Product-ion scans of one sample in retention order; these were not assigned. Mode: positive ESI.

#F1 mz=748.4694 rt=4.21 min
177.112 <169>
211.009 <154>
213.003 <131>
229.145 <999>
383.220 <124>
428.302 <124>
496.253 <150>
576.294 <131>
590.234 <143>
748.467 <864>

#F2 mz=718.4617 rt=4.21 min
89.061 <176>
133.083 <135>
169.911 <92>
177.138 <99>
199.136 <999>
200.136 <135>
324.137 <89>
698.978 <89>
715.310 <109>
718.467 <603>

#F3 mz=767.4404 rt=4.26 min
89.057 <78>
199.129 <257>
217.202 <58>
225.993 <54>
327.175 <54>
581.293 <54>
763.497 <57>
765.403 <55>
765.453 <106>
767.438 <999>

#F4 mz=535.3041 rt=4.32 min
133.077 <82>
175.152 <71>
218.770 <66>
261.141 <53>
306.145 <77>
365.160 <58>
489.065 <68>
493.257 <56>
499.139 <58>
535.306 <999>

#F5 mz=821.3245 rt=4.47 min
91.053 <97>
133.084 <100>
222.129 <103>
431.122 <103>
433.249 <110>
535.795 <103>
678.097 <150>
737.136 <107>
817.378 <107>
821.319 <999>

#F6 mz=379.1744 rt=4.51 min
81.069 <92>
121.102 <130>
182.061 <109>
271.126 <89>
313.144 <98>
325.676 <95>
331.214 <89>
361.283 <109>
376.995 <112>
379.171 <999>

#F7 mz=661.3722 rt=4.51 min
306.064 <84>
463.250 <87>
476.980 <106>
492.986 <89>
525.341 <89>
530.238 <91>
571.335 <80>
623.080 <82>
658.377 <103>
661.377 <999>

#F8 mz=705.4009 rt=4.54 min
89.061 <443>
227.167 <166>
345.185 <101>
621.204 <94>
643.996 <97>
651.256 <104>
651.364 <116>
698.670 <116>
703.451 <110>
705.401 <999>

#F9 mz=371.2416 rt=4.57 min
81.035 <99>
177.127 <150>
197.150 <105>
230.077 <115>
237.149 <137>
241.149 <146>
310.139 <111>
333.113 <194>
369.189 <111>
371.242 <999>

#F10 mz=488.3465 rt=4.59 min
107.086 <697>
149.100 <526>
163.088 <854>
187.147 <486>
189.166 <486>
410.306 <788>
428.317 <999>
442.332 <631>
465.071 <526>
468.284 <578>

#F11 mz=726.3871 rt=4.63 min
163.130 <108>
202.130 <120>
212.131 <144>
237.130 <144>
265.130 <174>
343.171 <197>
353.991 <126>
582.004 <111>
601.303 <194>
726.389 <999>

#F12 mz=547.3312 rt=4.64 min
255.147 <166>
272.162 <88>
401.211 <84>
422.246 <290>
423.240 <143>
483.280 <99>
484.577 <86>
503.545 <78>
545.341 <92>
547.333 <999>

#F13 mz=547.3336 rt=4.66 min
255.145 <212>
331.120 <76>
348.207 <133>
407.019 <67>
422.241 <552>
423.247 <135>
435.252 <72>
517.851 <59>
544.319 <55>
547.335 <999>

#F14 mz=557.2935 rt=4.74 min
117.059 <55>
131.072 <169>
175.138 <80>
177.115 <58>
245.126 <55>
393.202 <72>
394.295 <58>
554.350 <91>
555.336 <88>
557.292 <999>

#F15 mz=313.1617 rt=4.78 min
119.088 <107>
141.037 <75>
144.044 <59>
155.112 <75>
163.030 <73>
195.137 <112>
250.870 <94>
291.154 <73>
311.217 <153>
313.159 <999>

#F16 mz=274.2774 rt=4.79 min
127.110 <251>
131.088 <321>
171.137 <999>
172.138 <272>
172.998 <175>
173.078 <161>
205.901 <168>
232.971 <196>
256.262 <335>
262.132 <224>

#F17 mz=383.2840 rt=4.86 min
171.139 <999>
172.142 <129>
365.251 <126>
366.260 <26>

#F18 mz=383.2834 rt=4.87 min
133.087 <27>
171.138 <999>
172.142 <119>
365.255 <112>
366.257 <30>

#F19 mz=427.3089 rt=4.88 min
133.086 <28>
171.138 <999>
172.141 <109>
409.280 <179>
410.287 <41>
427.308 <28>

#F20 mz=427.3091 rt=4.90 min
171.138 <999>
172.142 <111>
409.282 <134>
410.284 <45>
427.305 <20>

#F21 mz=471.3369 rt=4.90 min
133.086 <35>
171.138 <999>
172.141 <118>
177.114 <21>
453.306 <154>
454.310 <44>
471.334 <34>

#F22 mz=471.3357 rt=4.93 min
89.061 <43>
133.085 <38>
171.138 <999>
172.142 <105>
177.112 <24>
453.306 <183>
454.309 <50>
471.336 <29>

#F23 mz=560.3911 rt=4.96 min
89.060 <45>
133.086 <57>
171.138 <999>
172.142 <103>
177.112 <24>
541.358 <198>
542.361 <57>
558.385 <410>
560.389 <32>

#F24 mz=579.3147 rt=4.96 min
171.138 <68>
305.159 <46>
321.125 <29>
407.189 <24>
445.244 <22>
489.273 <25>
535.286 <27>
576.325 <44>
577.320 <580>
579.316 <999>

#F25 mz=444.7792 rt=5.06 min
87.043 <40>
89.061 <92>
127.105 <43>
133.085 <96>
171.138 <999>
172.142 <58>
177.115 <49>
285.181 <43>
355.221 <71>
427.299 <43>

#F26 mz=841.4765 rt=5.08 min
171.143 <136>
199.132 <57>
215.121 <66>
279.175 <50>
401.216 <54>
517.243 <40>
781.317 <49>
837.519 <80>
838.535 <39>
841.475 <999>

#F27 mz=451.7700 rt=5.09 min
83.090 <131>
89.063 <147>
133.080 <153>
171.140 <999>
172.145 <131>
256.179 <121>
371.266 <166>
428.181 <193>
449.290 <189>
450.264 <206>

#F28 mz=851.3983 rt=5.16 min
119.083 <76>
120.090 <64>
415.211 <202>
416.214 <172>
417.219 <72>
433.249 <41>
435.274 <48>
437.193 <999>
438.201 <336>
439.197 <85>

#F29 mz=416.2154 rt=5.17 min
91.052 <22>
107.085 <21>
119.086 <999>
120.089 <161>
133.066 <31>
135.081 <196>
281.137 <27>
414.333 <31>
416.213 <21>

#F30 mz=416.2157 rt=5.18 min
107.091 <40>
114.073 <20>
117.070 <21>
119.085 <999>
120.088 <118>
135.079 <141>
136.084 <25>
391.143 <33>
416.222 <69>

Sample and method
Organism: Homo sapiens
MS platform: maXis impact HD
Extract: 90% ethanol-water
Material: stool (fecal swab)
Method: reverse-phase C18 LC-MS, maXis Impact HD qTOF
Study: American Gut Phase 1 - Metabolomics
Tags: human, stool, fecal, metabolome
MassIVE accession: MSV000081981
